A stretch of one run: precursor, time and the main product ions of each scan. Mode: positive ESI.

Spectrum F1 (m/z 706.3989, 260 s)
Very strong [> 50 %]	706.399
Strong [20–50 %]	88.116, 671.472, 688.477
Medium [5–20 %]	184.072, 217.001, 337.266, 369.348, 370.350, 383.324, 644.401, 653.475, 671.502, 689.484

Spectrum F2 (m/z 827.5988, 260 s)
Very strong [> 50 %]	809.587
Strong [20–50 %]	184.073, 756.549
Medium [5–20 %]	185.077, 774.549, 774.597, 791.583, 796.538
Weak [≤ 5 %]	809.498

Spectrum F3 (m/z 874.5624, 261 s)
Very strong [> 50 %]	874.563
Medium [5–20 %]	184.073, 812.509, 856.567
Weak [≤ 5 %]	534.279, 574.274, 753.425, 775.564, 814.544, 816.572, 838.555, 842.591

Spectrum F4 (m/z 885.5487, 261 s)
Very strong [> 50 %]	885.558
Strong [20–50 %]	625.515
Medium [5–20 %]	184.072, 341.302, 780.547, 826.466, 867.573
Weak [≤ 5 %]	285.216, 797.546, 798.546, 825.500, 849.582, 854.507, 867.610

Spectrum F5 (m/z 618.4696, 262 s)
Very strong [> 50 %]	369.349
Medium [5–20 %]	243.210, 367.330, 383.319, 391.287, 397.376, 618.473
Weak [≤ 5 %]	149.023, 167.037, 181.086, 385.355, 583.443

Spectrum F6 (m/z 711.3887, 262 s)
Very strong [> 50 %]	711.385
Medium [5–20 %]	369.350, 437.247, 442.218, 640.505, 653.327, 676.510, 694.444
Weak [≤ 5 %]	59.061, 59.070

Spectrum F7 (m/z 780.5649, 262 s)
Very strong [> 50 %]	780.567
Medium [5–20 %]	184.074, 597.503, 721.493
Weak [≤ 5 %]	383.326, 573.477, 579.494, 762.540, 778.085

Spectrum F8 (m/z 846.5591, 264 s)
Very strong [> 50 %]	846.559
Strong [20–50 %]	828.551
Medium [5–20 %]	184.073, 787.479
Weak [≤ 5 %]	663.484

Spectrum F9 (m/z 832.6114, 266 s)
Very strong [> 50 %]	756.552, 774.562
Strong [20–50 %]	184.073
Medium [5–20 %]	782.568, 800.575, 814.558

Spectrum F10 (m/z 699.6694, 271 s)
Very strong [> 50 %]	361.326
Strong [20–50 %]	360.322, 362.331
Medium [5–20 %]	219.174, 699.661
Weak [≤ 5 %]	360.179

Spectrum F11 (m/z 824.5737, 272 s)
Very strong [> 50 %]	806.567, 824.577
Strong [20–50 %]	184.073

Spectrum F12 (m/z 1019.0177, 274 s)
Very strong [> 50 %]	344.350, 681.684
Medium [5–20 %]	1019.016
Weak [≤ 5 %]	343.350

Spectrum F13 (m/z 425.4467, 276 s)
Very strong [> 50 %]	88.113
Medium [5–20 %]	219.138, 425.447
Weak [≤ 5 %]	88.076, 369.240

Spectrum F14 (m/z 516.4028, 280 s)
Very strong [> 50 %]	383.332
Strong [20–50 %]	365.322, 516.401
Medium [5–20 %]	499.386
Weak [≤ 5 %]	203.144, 247.238, 257.182, 325.287, 499.362

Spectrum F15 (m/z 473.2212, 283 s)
Very strong [> 50 %]	417.161
Strong [20–50 %]	473.225
Medium [5–20 %]	147.019, 305.034, 305.130, 361.098, 361.193, 417.256
Weak [≤ 5 %]	147.117, 165.033, 210.993, 229.002, 249.069, 335.178

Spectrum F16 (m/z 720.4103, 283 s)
Very strong [> 50 %]	720.413
Medium [5–20 %]	100.113, 621.309
Weak [≤ 5 %]	184.072, 185.077, 325.089, 643.296, 667.528, 678.268, 702.565

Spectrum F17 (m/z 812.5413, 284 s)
Very strong [> 50 %]	812.540
Strong [20–50 %]	794.564
Medium [5–20 %]	184.073
Weak [≤ 5 %]	777.547

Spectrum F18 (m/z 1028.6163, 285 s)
Very strong [> 50 %]	621.309
Strong [20–50 %]	638.336
Medium [5–20 %]	565.246, 1028.614
Weak [≤ 5 %]	509.183

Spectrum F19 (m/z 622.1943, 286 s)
Very strong [> 50 %]	510.189, 566.251
Strong [20–50 %]	454.127, 509.185
Medium [5–20 %]	223.052, 224.055, 271.206, 272.209, 279.115, 280.118, 335.178, 336.181, 453.123, 565.249

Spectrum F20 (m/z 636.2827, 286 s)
Very strong [> 50 %]	280.118, 509.179, 510.189, 619.279, 621.304, 622.313
Strong [20–50 %]	219.181, 223.054, 241.071, 272.212, 279.115, 398.066, 454.125, 565.259

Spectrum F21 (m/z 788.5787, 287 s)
Very strong [> 50 %]	770.569, 788.579
Strong [20–50 %]	184.073

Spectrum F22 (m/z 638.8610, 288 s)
Very strong [> 50 %]	509.184, 565.246, 621.308, 622.313
Strong [20–50 %]	279.115, 335.178, 453.122, 510.187
Medium [5–20 %]	215.143, 223.052, 271.206, 397.060, 454.127, 566.251

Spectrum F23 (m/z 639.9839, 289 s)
Very strong [> 50 %]	622.312, 623.316
Strong [20–50 %]	510.189, 511.192, 566.251, 567.254
Medium [5–20 %]	223.052, 279.115, 280.118, 336.181, 453.123, 454.126, 455.129, 509.185

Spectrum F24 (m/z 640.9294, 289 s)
Very strong [> 50 %]	623.316
Strong [20–50 %]	511.190, 624.319
Medium [5–20 %]	455.128, 510.188, 512.193, 567.253, 568.256
Weak [≤ 5 %]	223.052, 336.181, 454.126, 566.249

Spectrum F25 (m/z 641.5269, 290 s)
Very strong [> 50 %]	624.318
Medium [5–20 %]	511.191, 512.193, 567.252, 568.256
Weak [≤ 5 %]	455.128, 623.316

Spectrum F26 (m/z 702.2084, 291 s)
Very strong [> 50 %]	355.070, 371.101, 702.213
Strong [20–50 %]	341.018, 429.090, 445.118, 644.296
Medium [5–20 %]	223.062, 266.998, 281.051, 297.082, 519.141, 643.293, 667.171

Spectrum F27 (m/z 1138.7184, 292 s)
Very strong [> 50 %]	621.309, 638.336
Strong [20–50 %]	1138.720
Medium [5–20 %]	565.244
Weak [≤ 5 %]	509.184

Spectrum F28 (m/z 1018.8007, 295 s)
Very strong [> 50 %]	369.352
Strong [20–50 %]	621.311
Medium [5–20 %]	397.290, 398.293, 501.396, 518.420, 638.332, 679.365, 680.356, 820.560, 958.511, 965.694, 983.708, 1000.645

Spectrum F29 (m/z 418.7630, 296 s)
Very strong [> 50 %]	341.178, 418.761
Strong [20–50 %]	359.187
Medium [5–20 %]	295.195, 327.287, 345.300, 365.322, 401.339, 409.762
Weak [≤ 5 %]	86.099, 149.024, 163.015, 253.254, 383.327

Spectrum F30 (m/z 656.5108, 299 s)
Very strong [> 50 %]	369.353, 639.423
Strong [20–50 %]	383.239, 467.372, 639.307
Medium [5–20 %]	119.085, 327.063, 367.339, 383.319, 505.344, 583.248, 621.448, 638.483, 654.354

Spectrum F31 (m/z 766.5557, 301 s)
Very strong [> 50 %]	766.558
Strong [20–50 %]	383.331
Medium [5–20 %]	367.334, 369.351, 384.331, 413.265, 731.526, 748.532, 749.540
Weak [≤ 5 %]	184.073, 370.357, 437.327, 706.430, 713.505

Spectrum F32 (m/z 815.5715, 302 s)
Very strong [> 50 %]	219.174, 798.503
Strong [20–50 %]	797.579
Medium [5–20 %]	184.073, 362.172, 413.270, 580.334, 658.389, 686.382

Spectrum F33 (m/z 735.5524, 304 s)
Very strong [> 50 %]	735.556
Medium [5–20 %]	369.352, 383.332
Weak [≤ 5 %]	147.118, 149.131, 161.133, 184.072, 259.249, 349.208, 367.214, 367.334, 384.331, 616.158, 717.536

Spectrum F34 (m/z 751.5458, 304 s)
Very strong [> 50 %]	751.548
Strong [20–50 %]	383.331
Medium [5–20 %]	369.351, 384.330, 733.560
Weak [≤ 5 %]	243.209, 370.357, 385.339, 697.521, 715.554, 733.527, 734.520, 734.553, 734.572

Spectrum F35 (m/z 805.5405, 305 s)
Very strong [> 50 %]	787.593
Medium [5–20 %]	184.074
Weak [≤ 5 %]	185.076, 186.078, 785.586, 788.516

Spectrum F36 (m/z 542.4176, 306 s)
Very strong [> 50 %]	383.333
Strong [20–50 %]	501.395, 507.336
Medium [5–20 %]	253.037, 365.318, 383.288, 384.338, 425.332, 465.413, 501.372, 507.375, 525.332, 525.387, 525.409

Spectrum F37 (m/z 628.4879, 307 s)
Very strong [> 50 %]	369.349, 628.490
Strong [20–50 %]	355.071, 371.104, 383.329, 593.462
Medium [5–20 %]	260.149, 281.043, 287.303, 367.333, 367.348, 397.391, 593.161, 611.467

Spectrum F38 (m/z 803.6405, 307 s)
Very strong [> 50 %]	785.584
Medium [5–20 %]	184.073
Weak [≤ 5 %]	185.076

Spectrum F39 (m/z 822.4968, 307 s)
Very strong [> 50 %]	822.503
Strong [20–50 %]	804.553
Medium [5–20 %]	184.074, 386.165, 604.333, 639.493, 763.488, 819.916
Weak [≤ 5 %]	391.278, 506.354, 507.363, 518.320, 520.346, 782.479

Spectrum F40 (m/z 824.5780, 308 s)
Very strong [> 50 %]	824.575
Strong [20–50 %]	806.568
Medium [5–20 %]	184.073, 641.509, 765.500

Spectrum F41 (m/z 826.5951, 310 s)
Very strong [> 50 %]	808.582, 826.590
Medium [5–20 %]	184.073

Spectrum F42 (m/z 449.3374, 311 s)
Very strong [> 50 %]	59.063, 449.337
Medium [5–20 %]	393.084
Weak [≤ 5 %]	238.956, 296.193, 419.764, 431.366

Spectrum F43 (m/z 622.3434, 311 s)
Very strong [> 50 %]	605.312
Strong [20–50 %]	493.188
Medium [5–20 %]	369.347, 437.127, 510.187, 549.251
Weak [≤ 5 %]	381.061, 383.334, 384.336, 566.239

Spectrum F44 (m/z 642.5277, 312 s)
Very strong [> 50 %]	507.403, 642.520
Strong [20–50 %]	369.351, 467.372, 589.482, 607.484
Medium [5–20 %]	313.276, 351.250, 370.355, 371.103, 371.364, 383.336, 625.316, 625.416

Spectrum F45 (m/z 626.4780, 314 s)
Very strong [> 50 %]	369.352, 626.474
Medium [5–20 %]	161.138, 383.330, 591.498, 608.440, 609.444
Weak [≤ 5 %]	149.131, 175.149, 201.170, 369.384

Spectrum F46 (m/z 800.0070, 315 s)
Very strong [> 50 %]	184.074, 781.560
Strong [20–50 %]	391.288
Medium [5–20 %]	149.023, 185.077, 369.350, 392.285, 782.563
Weak [≤ 5 %]	125.000, 167.032, 497.349, 797.998

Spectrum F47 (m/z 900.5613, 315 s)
Very strong [> 50 %]	900.562
Medium [5–20 %]	842.584
Weak [≤ 5 %]	184.074, 475.376, 562.304, 562.328, 623.496, 795.571, 813.639, 824.587, 840.530, 841.527, 865.622, 883.519

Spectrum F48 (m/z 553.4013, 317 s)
Very strong [> 50 %]	369.351
Medium [5–20 %]	223.066, 224.062, 281.050, 356.069, 372.100, 430.087, 446.121, 536.373
Weak [≤ 5 %]	207.035, 282.050, 341.014, 355.071, 536.161

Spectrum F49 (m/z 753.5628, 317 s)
Very strong [> 50 %]	753.572
Strong [20–50 %]	369.350, 384.328, 718.544, 735.546, 736.549
Medium [5–20 %]	184.074, 349.199, 350.208, 370.351, 383.334, 606.482, 632.042, 700.529

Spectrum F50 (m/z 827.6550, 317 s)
Very strong [> 50 %]	809.587
Medium [5–20 %]	184.074
Weak [≤ 5 %]	185.077

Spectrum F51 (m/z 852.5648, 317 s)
Very strong [> 50 %]	834.597
Medium [5–20 %]	184.074, 575.500

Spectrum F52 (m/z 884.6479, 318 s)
Very strong [> 50 %]	808.582, 826.590, 884.639
Medium [5–20 %]	184.073

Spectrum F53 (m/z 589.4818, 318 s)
Very strong [> 50 %]	589.477
Strong [20–50 %]	369.351
Medium [5–20 %]	370.359, 384.332, 386.344, 386.356, 554.430, 571.481, 572.447
Weak [≤ 5 %]	59.065, 311.252, 367.331, 571.510

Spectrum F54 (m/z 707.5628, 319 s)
Very strong [> 50 %]	707.567
Strong [20–50 %]	648.490
Medium [5–20 %]	524.505
Weak [≤ 5 %]	184.074, 220.178, 336.331, 372.345, 383.326, 392.292, 494.487, 500.491, 518.481, 524.482, 689.497

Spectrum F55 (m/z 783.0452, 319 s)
Very strong [> 50 %]	783.053
Strong [20–50 %]	184.072, 383.334, 747.549
Medium [5–20 %]	219.175, 346.180, 367.341, 506.360, 542.327, 564.353, 701.570, 723.531, 764.560, 765.563

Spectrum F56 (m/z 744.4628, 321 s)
Very strong [> 50 %]	219.175
Strong [20–50 %]	369.353, 632.326, 688.401, 744.467
Medium [5–20 %]	137.065, 163.114, 179.106, 184.073, 367.343, 383.329, 467.362, 709.572, 727.553

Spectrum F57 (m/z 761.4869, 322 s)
Very strong [> 50 %]	219.174, 761.484
Strong [20–50 %]	632.332, 688.394, 744.457
Medium [5–20 %]	520.195, 526.296, 576.268, 743.557, 744.489
Weak [≤ 5 %]	163.112, 179.105, 184.072, 369.352

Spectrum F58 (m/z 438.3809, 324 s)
Very strong [> 50 %]	239.150, 421.350, 438.387
Strong [20–50 %]	133.086, 421.255
Medium [5–20 %]	89.060, 151.093, 177.111, 378.304, 397.297, 421.406
Weak [≤ 5 %]	95.080, 149.025, 420.466

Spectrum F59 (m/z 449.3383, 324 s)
Very strong [> 50 %]	59.062, 449.338
Strong [20–50 %]	432.352
Weak [≤ 5 %]	168.073, 189.095

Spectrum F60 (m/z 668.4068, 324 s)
Very strong [> 50 %]	595.314, 651.376
Medium [5–20 %]	159.079, 215.143, 231.077, 253.120, 533.426, 539.257, 668.408
Weak [≤ 5 %]	309.183, 493.380, 493.408, 615.502, 633.493

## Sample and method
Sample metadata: method: reversed phase LC-QTOF; run type: pooled QC
Title: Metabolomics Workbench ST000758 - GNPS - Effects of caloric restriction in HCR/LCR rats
